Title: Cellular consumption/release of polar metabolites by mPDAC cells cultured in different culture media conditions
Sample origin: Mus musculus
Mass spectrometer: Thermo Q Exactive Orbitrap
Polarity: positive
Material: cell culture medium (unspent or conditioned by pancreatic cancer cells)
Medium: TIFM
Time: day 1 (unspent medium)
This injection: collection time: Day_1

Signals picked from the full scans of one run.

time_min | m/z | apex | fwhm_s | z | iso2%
7.87 | 400.888 | 2.6e5 | 36 | - | -
7.87 | 257.125 | 1.6e5 | 21 | - | -
7.89 | 185.093 | 2.7e5 | 80 | - | -
7.89 | 306.082 | 2.2e5 | 12 | - | -
7.89 | 227.133 | 6.8e4 | 8 | - | -
7.91 | 152.057 | 2.4e5 | 16 | - | -
7.91 | 267.159 | 1.8e5 | 24 | - | -
7.91 | 383.219 | 9.0e4 | 22 | - | -
7.93 | 226.149 | 2.8e5 | 23 | - | -
7.95 | 199.065 | 1.9e5 | 11 | - | -
7.95 | 134.082 | 1.8e5 | 36 | - | -
7.97 | 121.101 | 8.1e5 | 6 | - | -
7.97 | 121.080 | 5.5e5 | 13 | - | -
7.97 | 152.048 | 4.7e5 | 163 | - | -
7.97 | 182.112 | 4.1e5 | 13 | - | -
7.97 | 354.203 | 3.1e5 | 14 | - | -
7.97 | 166.108 | 2.9e5 | 95 | - | -
7.97 | 165.105 | 2.5e5 | 12 | - | -
7.97 | 662.505 | 2.3e5 | 10 | - | -
7.97 | 121.122 | 2.1e5 | 10 | - | -
7.97 | 224.129 | 1.9e5 | 8 | - | -
7.97 | 419.284 | 1.9e5 | 11 | - | -
7.97 | 290.270 | 1.7e5 | 31 | - | -
7.97 | 294.446 | 1.6e5 | 18 | - | -
7.97 | 72.399 | 1.2e5 | 15 | - | -
7.97 | 70.637 | 1.1e5 | 11 | - | -
7.97 | 81.207 | 1.1e5 | 17 | - | -
7.97 | 94.785 | 1.1e5 | 17 | - | -
7.97 | 194.103 | 1.1e5 | 11 | - | -
7.97 | 74.540 | 9.4e4 | 15 | - | -
7.99 | 121.074 | 8.1e5 | 8 | - | -
7.99 | 159.512 | 4.2e5 | 14 | - | -
7.99 | 159.571 | 2.5e5 | 13 | - | -
7.99 | 523.461 | 2.3e5 | 15 | - | -
7.99 | 360.177 | 1.7e5 | 15 | - | -
7.99 | 335.039 | 1.6e5 | 7 | - | -
7.99 | 245.195 | 1.5e5 | 11 | - | -
7.99 | 86.420 | 1.4e5 | 14 | - | -
7.99 | 121.900 | 1.4e5 | 19 | - | -
7.99 | 108.151 | 1.3e5 | 9 | - | -
8.01 | 194.049 | 3.0e5 | 11 | - | -
8.01 | 553.849 | 3.0e5 | 8 | - | -
8.01 | 469.813 | 2.4e5 | 21 | - | -
8.01 | 160.035 | 2.2e5 | 10 | - | -
8.01 | 453.406 | 1.9e5 | 18 | - | -
8.01 | 865.302 | 1.9e5 | 11 | - | -
8.01 | 159.568 | 1.8e5 | 10 | - | -
8.01 | 168.776 | 1.7e5 | 17 | - | -
8.01 | 92.482 | 1.6e5 | 18 | - | -
8.01 | 162.562 | 1.5e5 | 6 | - | -
8.01 | 86.032 | 1.5e5 | 9 | - | -
8.01 | 271.385 | 1.5e5 | 6 | - | -
8.01 | 197.555 | 1.4e5 | 19 | - | -
8.01 | 221.040 | 1.4e5 | 20 | - | -
8.01 | 109.253 | 1.3e5 | 7 | - | -
8.01 | 261.092 | 1.3e5 | 11 | - | -
8.01 | 102.385 | 1.3e5 | 12 | - | -
8.01 | 90.042 | 1.3e5 | 14 | - | -
8.01 | 237.908 | 1.3e5 | 20 | - | -
8.01 | 82.284 | 1.2e5 | 12 | - | -
8.01 | 87.603 | 1.2e5 | 19 | - | -
8.01 | 150.225 | 1.2e5 | 20 | - | -
8.01 | 152.945 | 1.1e5 | 15 | - | -
8.01 | 96.145 | 1.1e5 | 14 | - | -
8.01 | 78.099 | 1.1e5 | 13 | - | -
8.01 | 394.354 | 1.1e5 | 16 | - | -
8.01 | 98.811 | 1.0e5 | 14 | - | -
8.01 | 73.075 | 1.0e5 | 11 | - | -
8.01 | 85.205 | 8.8e4 | 13 | - | -
8.03 | 241.168 | 9.4e5 | 9 | - | -
8.03 | 332.176 | 6.2e5 | 12 | - | -
8.03 | 350.418 | 2.4e5 | 18 | - | -
8.03 | 159.451 | 2.3e5 | 9 | - | -
8.03 | 154.045 | 1.9e5 | 87 | - | -
8.03 | 224.284 | 1.8e5 | 7 | - | -
8.03 | 216.328 | 1.7e5 | 14 | - | -
8.03 | 88.810 | 1.5e5 | 14 | - | -
8.03 | 102.889 | 1.3e5 | 14 | - | -
8.03 | 85.198 | 1.3e5 | 9 | - | -
8.03 | 85.221 | 1.3e5 | 14 | - | -
8.03 | 74.852 | 1.3e5 | 14 | - | -
8.03 | 271.362 | 1.2e5 | 8 | - | -
8.03 | 458.423 | 1.2e5 | 13 | - | -
8.03 | 152.033 | 1.1e5 | 13 | - | -
8.03 | 91.725 | 1.1e5 | 9 | - | -
8.03 | 106.000 | 1.1e5 | 13 | - | -
8.03 | 85.261 | 1.0e5 | 11 | - | -
8.03 | 566.673 | 9.7e4 | 13 | - | -
8.03 | 90.458 | 9.6e4 | 12 | - | -
8.05 | 190.127 | 4.1e5 | 14 | - | -
8.05 | 159.509 | 3.8e5 | 5 | - | -
8.05 | 306.031 | 3.4e5 | 9 | - | -
8.05 | 111.360 | 2.0e5 | 13 | - | -
8.05 | 188.462 | 1.8e5 | 7 | - | -
8.05 | 192.272 | 1.7e5 | 18 | - | -
8.05 | 143.322 | 1.6e5 | 6 | - | -
8.05 | 173.116 | 1.6e5 | 14 | - | -
8.05 | 264.964 | 1.4e5 | 18 | - | -
8.05 | 109.809 | 1.4e5 | 19 | - | -
8.05 | 89.217 | 1.3e5 | 17 | - | -
8.05 | 97.534 | 1.3e5 | 13 | - | -
8.05 | 117.451 | 1.2e5 | 18 | - | -
8.07 | 116.062 | 6.2e5 | 13 | - | -
8.07 | 362.026 | 5.4e5 | 25 | - | -
8.07 | 287.153 | 2.5e5 | 13 | - | -
8.07 | 186.097 | 1.9e5 | 9 | - | -
8.07 | 359.220 | 1.7e5 | 17 | - | -
8.07 | 753.774 | 1.5e5 | 11 | - | -
8.07 | 215.095 | 1.5e5 | 18 | - | -
8.07 | 179.950 | 1.3e5 | 9 | - | -
8.07 | 287.220 | 1.3e5 | 20 | - | -
8.07 | 227.563 | 1.1e5 | 18 | - | -
8.07 | 246.244 | 1.1e5 | 27 | - | -
8.07 | 82.647 | 1.1e5 | 6 | - | -
8.07 | 74.234 | 9.7e4 | 14 | - | -
8.09 | 116.059 | 9.3e5 | 7 | - | -
8.09 | 121.077 | 4.8e5 | 12 | - | -
8.09 | 212.140 | 4.3e5 | 141 | - | -
8.09 | 333.170 | 3.9e5 | 11 | - | -
8.09 | 437.231 | 2.5e5 | 7 | - | -
8.09 | 169.134 | 2.4e5 | 91 | - | -
8.09 | 159.028 | 1.4e5 | 19 | - | -
8.09 | 139.018 | 1.3e5 | 20 | - | -
8.09 | 75.486 | 1.1e5 | 11 | - | -
8.11 | 443.245 | 6.0e5 | 8 | - | -
8.11 | 211.106 | 4.8e5 | 9 | - | -
8.11 | 193.095 | 2.5e5 | 15 | - | -
8.11 | 219.134 | 1.5e5 | 18 | - | -
8.11 | 256.783 | 1.3e5 | 22 | - | -
8.13 | 122.072 | 5.8e5 | 6 | - | -
8.13 | 99.056 | 4.7e5 | 157 | - | -
8.13 | 142.134 | 3.7e5 | 25 | - | -
8.13 | 163.098 | 2.3e5 | 7 | - | -
8.13 | 366.187 | 2.3e5 | 12 | - | -
8.13 | 504.266 | 1.9e5 | 9 | - | -
8.13 | 111.360 | 1.9e5 | 6 | - | -
8.13 | 328.163 | 1.8e5 | 14 | - | -
8.13 | 508.223 | 1.7e5 | 8 | - | -
8.13 | 692.168 | 1.5e5 | 12 | - | -
8.13 | 159.455 | 1.5e5 | 8 | - | -
8.13 | 555.237 | 1.3e5 | 9 | - | -
8.13 | 433.243 | 1.3e5 | 16 | - | -
8.13 | 224.262 | 1.1e5 | 7 | - | -
8.13 | 162.562 | 1.0e5 | 5 | - | -
8.15 | 322.169 | 6.3e5 | 12 | - | -
8.15 | 367.128 | 5.9e5 | 12 | - | -
8.15 | 203.184 | 2.6e5 | 18 | - | -
8.15 | 666.305 | 2.3e5 | 7 | - | -
8.15 | 366.132 | 1.7e5 | 9 | - | -
8.15 | 614.191 | 1.6e5 | 11 | - | -
8.15 | 271.142 | 1.5e5 | 16 | - | -
8.15 | 168.069 | 1.2e5 | 15 | - | -
8.15 | 123.056 | 1.1e5 | 15 | - | -
8.15 | 176.092 | 1.0e5 | 13 | - | -
8.15 | 199.145 | 7.6e4 | 8 | - | -
8.15 | 86.285 | 6.9e4 | 8 | - | -
8.17 | 139.098 | 8.1e5 | 13 | - | -
8.17 | 449.120 | 8.1e5 | 14 | - | -
8.17 | 444.165 | 8.0e5 | 13 | - | -
8.17 | 556.234 | 4.7e5 | 12 | - | -
8.17 | 140.082 | 4.5e5 | 13 | - | -
8.17 | 667.303 | 4.4e5 | 12 | - | -
8.17 | 305.154 | 3.5e5 | 13 | - | -
8.17 | 505.263 | 3.4e5 | 12 | - | -
8.17 | 170.093 | 2.4e5 | 11 | - | -
8.17 | 143.082 | 2.4e5 | 25 | - | -
8.17 | 226.046 | 2.2e5 | 18 | - | -
8.17 | 216.067 | 1.7e5 | 15 | - | -
8.17 | 104.061 | 1.7e5 | 12 | - | -
8.17 | 206.082 | 1.5e5 | 13 | - | -
8.17 | 353.126 | 1.5e5 | 9 | - | -
8.17 | 322.160 | 1.2e5 | 6 | - | -
8.17 | 608.213 | 1.0e5 | 8 | - | -
8.17 | 98.836 | 8.8e4 | 12 | - | -
8.19 | 223.108 | 6.2e5 | 13 | - | -
8.19 | 122.072 | 6.0e5 | 7 | - | -
8.19 | 278.097 | 4.0e5 | 19 | - | -
8.19 | 443.169 | 3.6e5 | 13 | - | -
8.19 | 235.081 | 3.4e5 | 15 | - | -
8.19 | 675.288 | 3.0e5 | 9 | - | -
8.19 | 181.109 | 2.1e5 | 6 | - | -
8.19 | 674.290 | 1.8e5 | 8 | - | -
8.19 | 526.193 | 1.8e5 | 6 | - | -
8.19 | 613.194 | 1.6e5 | 8 | - | -
8.19 | 338.191 | 1.6e5 | 11 | - | -
8.19 | 337.148 | 1.4e5 | 15 | - | -
8.19 | 227.133 | 1.1e5 | 15 | - | -
8.19 | 246.134 | 1.1e5 | 14 | - | -
8.19 | 512.223 | 8.8e4 | 6 | - | -
8.19 | 647.460 | 8.0e4 | 11 | - | -
8.19 | 220.098 | 7.4e4 | 13 | - | -
8.21 | 291.169 | 5.8e5 | 18 | - | -
8.21 | 258.053 | 4.8e5 | 22 | - | -
8.21 | 337.161 | 3.9e5 | 11 | - | -
8.21 | 343.147 | 3.4e5 | 12 | - | -
8.21 | 426.228 | 3.3e5 | 13 | - | -
8.21 | 360.124 | 3.0e5 | 9 | - | -
8.21 | 424.003 | 2.6e5 | 7 | - | -
8.21 | 503.243 | 2.1e5 | 9 | - | -
8.21 | 495.138 | 1.6e5 | 16 | - | -
